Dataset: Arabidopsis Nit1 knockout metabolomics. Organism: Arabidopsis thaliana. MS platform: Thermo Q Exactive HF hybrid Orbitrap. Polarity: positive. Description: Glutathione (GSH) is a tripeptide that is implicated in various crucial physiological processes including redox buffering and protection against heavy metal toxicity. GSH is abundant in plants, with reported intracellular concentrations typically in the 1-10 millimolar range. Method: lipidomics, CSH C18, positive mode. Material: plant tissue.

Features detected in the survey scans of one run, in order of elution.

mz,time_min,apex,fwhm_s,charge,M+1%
599.4683,4.06,1.8e6,3,1,41
806.5827,4.06,1.5e6,3,1,51
859.5345,4.06,1.3e6,3,-,-
437.4108,4.06,6.5e5,2,-,-
916.6002,4.06,6.2e5,2,-,-
209.0811,4.06,5.8e5,2,-,-
783.5032,4.06,5.2e6,3,1,52
909.5565,4.06,5.1e6,3,1,56
160.0759,4.06,3.4e6,3,1,12
197.1732,4.07,3.1e6,38,-,-
236.1679,4.07,1.6e6,16,-,-
410.7786,4.07,1.1e6,3,2,48
156.1133,4.07,8.1e5,11,-,-
622.4452,4.07,7.3e5,3,1,33
535.4114,4.07,6.9e5,3,1,46
338.3421,4.07,6.1e5,10,1,24
563.4430,4.07,5.5e5,2,-,-
381.3157,4.08,6.9e5,2,-,-
350.2547,4.08,5.8e5,13,-,-
780.4808,4.09,1.7e6,4,1,46
752.5322,4.09,1.5e6,2,1,45
757.4878,4.09,9.2e5,2,-,-
816.5764,4.09,7.1e5,2,1,59
768.5642,4.09,3.7e6,3,1,49
561.4524,4.09,3.2e6,3,1,39
722.5345,4.09,1.4e6,3,1,38
597.4890,4.09,1.1e6,8,1,43
726.5082,4.09,1.1e6,3,1,51
774.5065,4.09,7.9e5,3,1,43
427.3942,4.09,7.5e5,3,1,46
832.5713,4.09,7.5e5,3,1,45
798.5664,4.09,7.1e5,3,1,40
800.5803,4.09,7.0e5,3,1,63
761.4624,4.09,6.4e5,3,1,52
403.7707,4.11,5.8e6,2,2,43
205.0863,4.11,5.5e6,16,1,13
324.2174,4.11,3.6e6,8,1,19
214.0803,4.11,1.0e6,8,-,-
366.2643,4.11,9.8e5,12,1,29
838.5474,4.11,7.5e5,4,1,43
551.4257,4.11,7.0e5,3,1,56
561.4884,4.11,6.7e5,3,1,39
698.4748,4.11,6.2e5,3,-,-
359.3162,4.11,5.7e5,11,1,16
806.5337,4.12,5.1e6,2,1,49
717.4480,4.12,1.6e6,3,1,49
301.1412,4.12,1.5e6,6,-,-
695.4654,4.12,1.2e6,5,-,-
785.5137,4.12,1.0e6,5,-,-
436.3426,4.12,9.9e5,7,1,36
408.7734,4.12,5.6e5,2,2,47
776.5209,4.12,3.5e6,3,1,44
795.5034,4.12,1.5e6,5,1,35
200.0740,4.12,6.0e5,12,-,-
214.0778,4.13,1.3e6,16,-,-
219.0478,4.13,6.6e5,14,-,-
187.0578,4.13,6.2e5,9,-,-
750.5055,4.14,1.4e6,3,1,52
973.5872,4.14,6.0e5,2,1,41
909.5555,4.14,3.0e6,3,1,53
776.2330,4.14,2.5e6,2,1,63
418.3896,4.14,2.3e6,2,1,25
724.4918,4.14,1.5e6,3,1,51
521.4572,4.14,9.4e5,3,1,47
968.6325,4.14,8.6e5,2,1,58
300.1450,4.14,8.4e5,12,-,-
401.3629,4.14,8.2e5,2,-,-
958.6458,4.14,6.9e5,3,1,44
182.1276,4.14,6.7e5,3,-,-
533.4577,4.14,6.2e5,2,1,40
738.5301,4.14,6.0e5,3,-,-
790.5537,4.15,3.2e6,4,1,44
812.5805,4.15,1.2e6,3,1,47
893.5895,4.15,6.8e5,2,1,56
767.4857,4.16,4.6e6,3,1,48
904.6003,4.16,4.6e6,3,1,54
589.4829,4.16,2.2e6,3,-,-
188.6314,4.16,1.6e6,3,-,-
698.4770,4.16,1.2e6,3,1,47
188.6368,4.16,1.1e6,3,-,-
188.8821,4.16,7.6e5,3,-,-
563.4671,4.16,5.6e5,2,-,-
686.4760,4.17,2.3e6,3,1,39
670.4699,4.17,8.5e5,3,1,44
190.6288,4.17,6.4e5,3,-,-
447.3475,4.17,6.1e5,6,-,-
214.1021,4.17,1.1e6,3,-,-
545.4730,4.18,7.0e5,3,-,-
191.6389,4.19,5.4e6,2,2,12
793.5590,4.19,5.2e6,2,-,-
191.8840,4.19,3.9e6,2,-,-
810.5385,4.19,3.7e6,2,1,35
749.5203,4.19,3.4e6,2,1,47
191.8896,4.19,2.6e6,2,-,-
787.4765,4.19,2.2e6,2,1,44
788.5451,4.19,1.7e6,2,1,41
599.5047,4.19,1.3e6,2,-,-
731.5099,4.19,1.2e6,2,-,-
836.6266,4.19,1.2e6,2,1,38
604.4931,4.19,1.1e6,2,-,-
146.8640,4.19,1.1e6,2,-,-
600.5066,4.19,9.4e5,2,-,-
340.3580,4.19,8.3e5,2,-,-
146.8676,4.19,7.2e5,2,-,-
696.4693,4.19,6.9e5,2,-,-
772.5467,4.19,6.6e5,2,-,-
192.8721,4.19,6.4e5,3,-,-
773.5485,4.19,6.2e5,2,-,-
806.5357,4.19,5.9e5,2,-,-
337.2742,4.20,2.6e6,3,1,29
307.2272,4.20,2.3e6,2,-,-
304.2132,4.20,8.5e5,2,-,-
808.5589,4.21,3.5e6,2,1,60
547.4724,4.22,2.8e6,3,1,32
736.5141,4.22,2.5e6,3,1,25
807.8857,4.23,2.5e6,2,-,-
754.5875,4.23,2.4e6,2,-,-
257.2113,4.23,3.9e6,3,-,-
184.0736,4.23,2.9e6,4,-,-
439.3787,4.23,2.2e6,3,-,-
961.5878,4.26,5.3e6,2,-,-
686.4771,4.26,4.9e6,2,-,-
239.1534,4.26,2.6e6,2,-,-
925.5300,4.26,2.6e6,2,-,-
597.4844,4.26,2.4e6,4,-,-
239.1607,4.26,1.6e6,2,-,-
451.3578,4.27,5.5e6,2,1,27
819.5718,4.27,4.4e6,4,-,-
739.5106,4.27,2.4e6,2,-,-
304.2088,4.27,2.2e6,9,-,-
587.5051,4.27,8.1e5,2,-,-
261.2213,4.28,1.2e6,3,-,-
337.2743,4.30,4.6e6,4,-,-
333.2426,4.30,3.7e6,3,-,-
153.3678,4.30,3.5e6,3,-,-
153.3717,4.30,2.6e6,3,-,-
862.6412,4.30,1.9e6,4,-,-
822.6003,4.30,1.5e6,5,-,-
543.4063,4.30,1.4e6,3,-,-
153.6223,4.30,1.1e6,3,-,-
630.5085,4.30,3.6e6,2,1,21
757.5232,4.30,2.7e6,3,1,71
153.6187,4.30,1.9e6,4,-,-
503.3742,4.30,1.9e6,3,-,-
497.3112,4.30,1.7e6,3,-,-
417.3157,4.31,1.8e6,2,-,-
143.3729,4.32,1.1e6,3,-,-
425.8019,4.32,5.6e6,3,2,55
821.5975,4.32,5.1e6,6,-,-
190.6287,4.32,1.9e6,3,-,-
143.3694,4.32,1.8e6,3,-,-
190.6341,4.32,1.2e6,3,-,-
143.6204,4.32,6.9e5,3,-,-
918.6155,4.34,1.9e6,3,1,66
214.1006,4.34,1.0e6,5,-,-
790.5622,4.34,3.4e6,2,1,37
556.4579,4.34,2.1e6,3,1,36
216.0953,4.34,8.2e5,14,-,-
800.5448,4.34,5.8e5,2,-,-
832.6077,4.34,5.5e5,2,-,-
447.3476,4.35,1.0e6,3,-,-
143.8735,4.35,7.1e5,3,-,-
143.8768,4.35,5.7e5,3,-,-
213.1366,4.36,6.0e5,3,-,-
857.5162,4.36,9.4e5,4,1,48
184.6237,4.37,4.3e6,2,-,-
184.6289,4.37,2.9e6,2,-,-
641.5152,4.37,2.7e6,2,1,61
752.5230,4.37,2.7e6,2,1,43
774.5653,4.37,2.5e6,2,1,41
597.4885,4.37,2.3e6,2,1,40
184.8744,4.37,2.0e6,2,-,-
184.8796,4.37,1.4e6,2,-,-
862.5737,4.37,1.2e6,2,-,-
925.5324,4.37,1.0e6,3,1,78
784.5495,4.37,7.2e5,3,-,-
538.2197,4.37,6.3e5,2,-,-
716.5689,4.38,5.4e6,3,1,51
760.4877,4.38,1.9e6,3,1,50
944.6321,4.38,2.0e6,3,1,58
822.5657,4.39,3.3e6,5,-,-
341.3056,4.39,2.0e6,3,1,19
438.5039,4.39,1.8e6,3,1,32
549.4888,4.39,8.5e5,3,1,29
427.3790,4.39,6.0e5,3,-,-
702.5518,4.39,5.9e5,3,1,30
462.1472,4.39,5.7e5,4,-,-
930.6168,4.40,1.8e6,3,1,50
411.7864,4.40,1.3e6,3,2,57
159.0306,4.40,7.6e5,17,-,-
785.5189,4.41,3.1e6,3,1,46
935.5720,4.41,2.6e6,3,1,51
823.5679,4.41,1.6e6,4,-,-
949.5880,4.41,1.4e6,3,1,71
702.5068,4.41,1.2e6,4,1,41
771.5023,4.41,1.1e6,3,1,47
878.5771,4.41,7.9e5,5,1,50
325.2210,4.41,6.2e5,10,-,-
601.4851,4.41,6.0e5,3,-,-
281.1655,4.41,5.8e5,10,-,-
141.0006,4.42,3.9e6,43,1,7
214.0804,4.42,1.3e6,9,-,-
214.1022,4.42,1.3e6,12,-,-
200.0741,4.42,6.5e5,10,-,-
163.1331,4.42,1.6e6,15,-,-
324.2174,4.43,3.2e6,10,-,-
392.2882,4.43,1.8e6,14,1,14
911.5724,4.43,1.7e6,3,1,54
236.1680,4.43,1.5e6,13,1,10
905.5801,4.43,1.5e6,3,1,46
782.4975,4.43,1.5e6,4,1,50
131.1626,4.43,1.3e6,8,-,-
671.4663,4.43,1.0e6,4,1,28
300.1450,4.43,8.5e5,12,-,-
156.1134,4.43,8.5e5,11,-,-
728.5248,4.43,7.8e5,3,1,48
961.5873,4.43,6.3e5,5,1,63
769.4899,4.43,5.8e5,5,1,41
700.4929,4.44,5.1e6,3,1,43
759.5034,4.44,1.2e6,3,-,-
599.5043,4.44,1.1e6,8,1,54
693.4483,4.44,1.0e6,3,1,40
436.3427,4.44,8.5e5,9,1,28
601.5200,4.44,7.8e5,5,1,56
187.0619,4.44,7.5e5,10,-,-
770.5801,4.45,2.0e6,3,1,46
563.4684,4.45,1.8e6,3,1,37
301.1412,4.45,1.3e6,6,-,-
719.4638,4.45,1.2e6,4,1,43
697.4817,4.45,1.1e6,7,1,35
923.6009,4.45,9.9e5,3,1,39
916.6082,4.45,5.8e5,3,1,45
160.0760,4.46,5.9e5,3,-,-
205.0863,4.47,5.2e6,15,-,-
762.5544,4.47,2.5e6,3,1,53
232.1199,4.47,1.2e6,16,-,-
561.4880,4.47,1.2e6,3,1,51
750.5308,4.47,1.2e6,4,1,45
531.4088,4.48,1.9e6,3,1,34
214.0779,4.48,1.4e6,15,-,-
366.2645,4.48,8.7e5,10,-,-
395.3317,4.48,8.5e5,3,1,36
630.5110,4.49,1.8e6,3,1,42
607.4344,4.49,1.1e6,3,1,40
872.6026,4.50,2.3e6,3,1,60
726.5079,4.50,2.0e6,4,1,43
585.4524,4.50,8.1e5,3,1,31
219.0479,4.50,6.3e5,15,-,-
424.7942,4.50,2.5e6,3,2,51
150.0269,4.50,2.0e6,14,-,-
906.6171,4.50,1.6e6,3,1,59
543.4931,4.50,9.2e5,4,1,43
698.5014,4.50,5.9e5,2,1,64
447.3475,4.50,5.9e5,2,1,36
214.0744,4.50,5.6e5,9,-,-
769.5005,4.51,4.8e6,3,1,47
397.3471,4.51,3.9e6,2,1,36
970.6479,4.51,1.4e6,2,1,50
816.6515,4.51,8.8e5,4,1,66
881.5236,4.51,6.5e5,2,1,69
191.1326,4.51,5.6e5,2,-,-
786.5048,4.52,2.7e6,3,1,49
444.4205,4.52,2.1e6,3,1,36
812.5819,4.52,1.7e6,3,1,45
409.3835,4.52,1.1e6,2,1,38
612.5357,4.52,1.0e6,5,1,55
206.0896,4.52,7.6e5,11,-,-
406.7943,4.52,6.5e5,3,2,52
601.5198,4.52,4.9e6,3,1,40
878.5771,4.52,3.8e6,3,1,46
429.3733,4.52,1.8e6,3,1,32
700.4930,4.52,1.7e6,2,1,40
861.5508,4.52,1.5e6,3,1,56
734.5801,4.52,1.1e6,2,1,52
806.5783,4.52,9.4e5,2,1,55
806.5341,4.52,8.6e5,5,1,52
789.5134,4.52,8.4e5,2,1,42
938.5940,4.52,7.4e5,3,1,29
694.5999,4.52,7.1e5,2,1,49
796.5962,4.53,3.8e6,2,1,53
445.3682,4.53,1.1e6,4,1,39
774.5643,4.53,6.0e5,2,1,58
883.5315,4.53,5.8e5,2,1,26
417.3371,4.53,5.7e5,2,-,-
403.7707,4.55,1.1e6,6,2,58
217.0890,4.55,1.1e6,14,-,-
236.0743,4.55,9.2e5,17,-,-
718.5394,4.55,7.3e5,3,-,-
563.4682,4.55,2.4e6,3,1,39
810.5728,4.55,2.3e6,2,1,37
337.2742,4.55,1.9e6,3,-,-
309.2427,4.55,1.4e6,3,-,-
311.2587,4.55,8.7e5,4,-,-
385.3468,4.55,6.2e5,2,-,-
571.4721,4.56,2.1e6,3,1,53
756.1823,4.56,1.8e6,4,1,49
189.6365,4.57,3.5e6,3,-,-
189.6420,4.57,2.3e6,3,-,-
304.2109,4.57,1.6e6,3,-,-
192.1371,4.57,1.4e6,3,-,-
192.1424,4.57,8.0e5,3,-,-
184.0736,4.57,4.1e6,5,-,-
762.3186,4.57,2.6e6,3,-,-
750.8590,4.57,2.3e6,3,-,-
756.9478,4.57,1.6e6,3,-,-
125.0000,4.57,8.4e5,5,-,-
573.4882,4.59,3.5e6,4,-,-
233.1608,4.60,1.9e6,3,-,-
233.4114,4.60,7.5e5,3,-,-
787.5820,4.60,6.7e5,4,-,-
313.2741,4.61,5.6e6,4,1,13
233.1536,4.61,2.6e6,3,-,-
810.0093,4.61,1.6e6,3,-,-
233.4046,4.61,1.5e6,3,-,-
195.8956,4.62,4.7e6,4,-,-
574.4918,4.62,1.8e6,2,-,-
937.5866,4.62,4.3e6,2,1,47
786.5298,4.62,3.3e6,3,1,50
804.5539,4.62,3.0e6,4,1,37
891.5648,4.63,1.5e6,2,1,50
589.5200,4.63,9.3e5,1,-,-
963.6043,4.64,2.3e6,2,1,62
750.5658,4.64,1.4e6,2,-,-
782.9652,4.64,9.7e5,1,-,-
570.5104,4.64,3.6e6,2,1,37
413.8018,4.64,3.6e6,2,2,41
806.5327,4.64,2.5e6,3,1,57
726.5080,4.64,8.8e5,1,-,-
826.5962,4.65,5.4e6,3,1,50
198.6470,4.66,4.7e6,3,-,-
198.8918,4.66,3.8e6,3,-,-
777.5527,4.66,3.5e6,3,1,47
821.5890,4.66,3.1e6,3,-,-
198.8977,4.66,2.2e6,3,-,-
153.8720,4.66,9.8e5,2,-,-
632.5266,4.66,7.5e5,2,-,-
153.8756,4.66,6.4e5,2,-,-
137.3695,4.66,1.3e6,3,-,-
339.2901,4.66,1.0e6,3,-,-
137.3728,4.66,9.5e5,3,-,-
184.6290,4.66,8.4e5,3,-,-
864.6568,4.67,8.4e5,2,-,-
184.6338,4.67,6.9e5,3,-,-
214.1007,4.67,1.1e6,2,-,-
815.5073,4.67,9.1e5,3,-,-
743.4851,4.68,1.5e6,3,1,58
919.5596,4.68,1.1e6,3,1,69
186.1353,4.68,8.2e5,3,-,-
179.1387,4.68,8.1e5,2,-,-
852.6105,4.68,6.9e5,4,-,-
802.5437,4.68,6.0e5,3,-,-
718.5391,4.69,5.6e6,3,1,51
766.5613,4.69,1.6e6,2,-,-
695.6137,4.69,6.5e5,3,-,-
219.0479,4.69,6.6e5,4,-,-
920.6315,4.70,1.8e6,3,1,58
677.6032,4.70,5.6e5,11,-,-
698.5005,4.71,4.3e6,3,1,47
159.0306,4.71,6.6e5,2,-,-
736.4911,4.72,1.8e6,4,1,42
769.5011,4.72,7.9e5,4,-,-
202.1430,4.72,5.9e5,3,-,-
178.6236,4.73,4.9e6,3,-,-
573.4879,4.73,3.5e6,3,1,39
178.6287,4.73,3.3e6,3,-,-
178.8743,4.73,2.1e6,3,-,-
178.8794,4.73,1.4e6,3,-,-
864.6201,4.73,9.8e5,3,1,61
728.5237,4.73,3.6e6,3,1,47
304.2122,4.73,7.3e5,3,-,-
801.6122,4.73,6.0e5,3,-,-
143.8734,4.73,5.6e5,2,-,-
185.1275,4.75,3.9e6,3,2,13
185.1328,4.75,2.6e6,3,-,-
599.5028,4.75,2.1e6,3,1,39
185.3782,4.75,1.8e6,3,-,-
706.5388,4.75,1.2e6,3,1,42
185.3835,4.75,1.1e6,2,-,-
860.6030,4.75,9.9e5,2,1,58
569.4361,4.75,3.6e6,3,1,45
854.5763,4.75,1.9e6,4,1,52
578.5230,4.75,1.7e6,3,1,19
989.6186,4.75,1.6e6,3,1,45
446.4208,4.75,1.1e6,2,-,-
837.5495,4.76,9.9e5,4,-,-
907.5591,4.76,5.9e5,2,1,72
704.5216,4.77,1.5e6,5,1,53
641.5148,4.77,1.5e6,3,1,53
762.5047,4.78,3.3e6,5,1,47
838.5565,4.78,1.2e6,3,1,31
461.3632,4.78,1.1e6,3,1,29
903.5647,4.79,2.2e6,3,1,71
760.5949,4.79,2.0e6,3,1,40
923.5171,4.79,2.0e6,3,1,75
937.5880,4.79,1.2e6,3,1,45
156.1134,4.79,8.6e5,12,-,-
206.0897,4.79,8.3e5,16,-,-
800.5381,4.79,7.1e5,3,1,36
280.1629,4.80,5.3e6,19,-,-
233.1125,4.80,5.6e5,11,-,-
